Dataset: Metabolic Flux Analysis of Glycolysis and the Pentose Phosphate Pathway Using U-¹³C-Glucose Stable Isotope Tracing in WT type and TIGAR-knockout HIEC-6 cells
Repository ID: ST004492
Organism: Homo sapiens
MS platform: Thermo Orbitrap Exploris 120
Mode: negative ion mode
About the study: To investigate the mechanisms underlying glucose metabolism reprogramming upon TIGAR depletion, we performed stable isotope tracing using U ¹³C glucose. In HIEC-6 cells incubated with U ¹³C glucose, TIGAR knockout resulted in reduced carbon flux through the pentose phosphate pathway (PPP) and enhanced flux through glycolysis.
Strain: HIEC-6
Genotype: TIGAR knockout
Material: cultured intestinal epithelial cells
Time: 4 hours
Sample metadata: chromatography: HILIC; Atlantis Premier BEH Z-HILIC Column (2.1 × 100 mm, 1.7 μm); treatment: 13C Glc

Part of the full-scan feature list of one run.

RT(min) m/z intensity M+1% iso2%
5.90 388.9582 2.1e5 - -
5.90 86.0328 1.6e6 - -
5.90 85.0295 9.6e5 - -
5.90 141.0169 8.8e5 - -
5.90 296.0565 8.5e5 - -
5.90 112.0121 4.7e5 15 17
5.90 87.0362 3.4e5 - -
5.90 111.0088 3.3e5 - -
5.91 130.0227 1.4e6 18 26
5.91 129.0194 8.9e5 - -
5.91 175.0159 8.4e5 11 21
5.91 173.0091 4.7e5 13 -
5.91 88.0395 2.6e5 - -
5.91 133.0328 2.1e5 - -
5.91 115.0037 2.0e5 - -
5.91 289.0330 1.8e5 - -
5.92 117.9287 1.0e6 - -
5.92 192.9114 5.8e5 - -
5.92 71.0139 2.2e5 - -
5.92 86.0328 1.1e6 - -
5.92 130.0227 8.0e5 - -
5.93 168.9893 4.6e5 - -
5.93 137.8918 1.8e5 - -
5.93 191.9838 5.6e5 - -
5.93 138.9707 2.4e5 - -
5.94 132.9002 2.9e5 - -
5.94 176.8953 6.4e5 - -
5.94 236.9768 3.4e5 - -
5.95 136.8917 1.5e6 - -
5.95 117.9287 1.1e6 - -
5.96 212.9105 2.6e5 - -
5.96 176.8953 6.7e5 - -
5.97 136.8918 1.5e6 - -
5.97 271.9261 1.1e6 12 4
5.97 135.8948 6.0e5 - -
5.97 289.0330 5.2e5 - -
5.97 388.9583 2.8e5 11 -
5.97 180.8421 2.6e5 - -
5.97 218.9583 1.8e5 - -
5.97 118.9269 3.4e5 - -
5.97 387.1173 2.5e5 11 -
5.97 371.1402 2.1e5 - -
5.97 440.1323 3.8e5 22 -
5.97 350.8605 2.8e5 29 12
5.97 172.0008 2.3e5 - -
5.97 203.0672 2.1e5 - -
5.98 199.8510 1.1e6 - -
5.98 158.9391 8.3e5 - -
5.98 189.0517 6.4e5 9 -
5.98 117.9288 1.2e6 - -
5.98 118.9183 4.0e5 - -
5.98 133.0143 2.7e5 - -
5.98 98.9491 2.2e5 - -
5.99 357.1246 2.9e5 - -
5.99 402.9949 2.3e5 - -
5.99 203.0673 3.5e5 - -
6.00 191.9839 5.7e5 - -
6.00 136.8917 1.8e6 - -
6.00 141.0169 9.9e5 - -
6.00 135.8948 7.2e5 - -
6.01 274.8799 2.4e5 27 -
6.01 168.0431 5.0e5 - -
6.01 168.9893 4.7e5 - -
6.01 327.0705 3.4e5 - -
6.01 177.9031 3.2e5 - -
6.01 190.9860 2.1e5 - -
6.02 132.9002 3.3e5 - -
6.02 319.0436 2.9e5 12 -
6.03 273.8831 6.5e5 - -
6.03 176.8953 1.1e6 - -
6.03 114.9341 8.9e5 - -
6.03 135.8948 7.2e5 - -
6.03 196.9044 3.6e5 - -
6.03 235.9789 2.1e5 - -
6.04 196.9026 5.7e5 - -
6.04 314.9302 1.8e5 - -
6.05 536.0688 5.3e5 16 -
6.05 196.9100 3.6e5 - -
6.05 133.0143 4.9e5 - -
6.05 541.0855 2.1e5 - -
6.05 284.9196 1.7e5 - -
6.06 191.9838 5.3e5 - -
6.06 192.9114 1.5e6 - -
6.06 168.0431 1.4e6 5 -
6.06 158.9391 1.3e6 - -
6.06 176.8953 1.1e6 - -
6.06 99.9257 4.4e5 - -
6.06 242.0799 3.3e5 - -
6.06 114.9493 2.0e5 - -
6.07 168.9893 5.0e5 - -
6.07 118.9269 4.6e5 - -
6.07 177.9031 4.0e5 - -
6.08 78.9590 1.6e6 - -
6.08 191.9839 5.4e5 - -
6.08 236.9528 9.0e5 - -
6.08 141.0169 8.9e5 - -
6.08 304.9790 4.5e5 - -
6.08 132.9002 3.1e5 - -
6.09 270.8888 1.7e5 - -
6.09 265.0426 8.0e5 - -
6.09 319.0436 2.4e5 - -
6.10 331.9276 4.8e5 - -
6.10 118.9269 4.3e5 - -
6.10 194.9094 3.2e5 - -
6.11 330.9297 2.5e5 - -
6.11 216.8598 1.7e5 - -
6.11 192.9114 1.1e6 - -
6.11 99.9256 4.4e5 - -
6.11 364.9677 4.1e5 15 -
6.11 275.0100 2.2e5 - -
6.11 274.8722 7.3e5 - -
6.11 200.8512 3.4e5 - -
6.11 256.8617 1.7e5 - -
6.12 73.0295 1.9e5 - -
6.12 516.1067 1.1e6 17 12
6.12 118.9269 4.4e5 - -
6.12 197.8949 4.2e5 17 -
6.12 180.8421 3.9e5 - -
6.12 132.9002 3.8e5 - -
6.13 292.8367 1.8e6 13 -
6.13 261.8348 1.5e6 14 -
6.13 278.8095 6.9e5 23 11
6.13 277.8206 5.8e5 - -
6.13 174.9374 5.3e5 - -
6.13 177.8881 4.8e5 - -
6.13 178.8441 4.7e5 - -
6.13 276.8422 4.6e5 - -
6.13 318.8675 4.1e5 22 -
6.13 178.8843 3.9e5 - -
6.13 404.9042 3.6e5 - -
6.13 213.8988 3.5e5 - -
6.13 374.7974 3.1e5 38 -
6.13 614.0739 2.6e5 - -
6.13 115.9207 2.0e5 - -
6.13 348.8145 1.9e5 - -
6.13 349.8124 1.8e5 - -
6.13 98.9559 1.1e6 - -
6.13 257.8450 1.0e6 - -
6.13 180.8827 9.6e5 10 -
6.13 135.8948 7.8e5 - -
6.13 194.8909 7.6e5 - -
6.13 198.8811 6.5e5 - -
6.13 198.8838 4.1e5 - -
6.13 181.8784 3.6e5 - -
6.13 137.8919 3.0e5 - -
6.13 98.9643 2.6e5 - -
6.13 97.9595 2.4e5 - -
6.13 181.8810 1.8e5 - -
6.14 168.9894 5.7e5 - -
6.14 336.8781 3.9e5 - -
6.14 234.8199 3.6e5 - -
6.14 297.8288 2.4e5 17 -
6.14 200.8588 2.3e5 - -
6.14 376.7458 2.1e5 - -
6.14 212.9009 2.1e5 - -
6.14 394.7563 1.7e5 - -
6.14 314.7846 6.1e5 - -
6.14 356.7869 2.8e5 - -
6.14 274.8260 2.4e5 - -
6.15 117.9287 1.7e6 - -
6.15 199.8510 1.5e6 - -
6.15 372.8084 5.6e5 30 -
6.15 594.0951 4.8e5 12 -
6.15 215.8595 4.1e5 - -
6.15 354.7978 2.3e5 - -
6.15 588.0750 2.4e5 23 -
6.16 141.0169 7.9e5 - -
6.16 599.1119 2.0e5 - -
6.16 236.9712 1.1e6 - -
6.16 191.9839 5.5e5 - -
6.16 118.9269 4.6e5 - -
6.16 177.9031 3.2e5 - -
6.17 192.9114 1.2e6 - -
6.18 96.9696 1.0e6 - -
6.18 117.9287 1.6e6 - -
6.18 176.8953 9.5e5 - -
6.18 114.9341 7.6e5 - -
6.18 273.8831 6.2e5 11 -
6.18 132.9002 3.5e5 - -
6.18 270.8887 1.8e5 - -
6.20 96.9696 9.7e5 - -
6.20 141.0169 9.4e5 - -
6.20 99.9256 3.9e5 - -
6.20 168.0431 2.3e5 - -
6.21 117.9287 1.5e6 - -
6.21 259.0224 2.9e5 - -
6.21 98.9490 2.1e5 - -
6.22 96.9696 9.6e5 - -
6.22 194.9092 3.5e5 14 -
6.22 117.9287 1.3e6 - -
6.22 201.0255 7.1e5 - -
6.23 485.1988 6.4e5 25 -
6.23 197.8949 6.2e5 - -
6.23 317.7792 4.5e5 - -
6.23 314.7846 2.1e5 22 -
6.23 275.0886 2.1e5 - -
6.24 96.9696 8.2e5 - -
6.24 304.9790 5.2e5 15 -
6.24 660.8834 3.6e5 - -
6.25 274.8722 1.3e6 - -
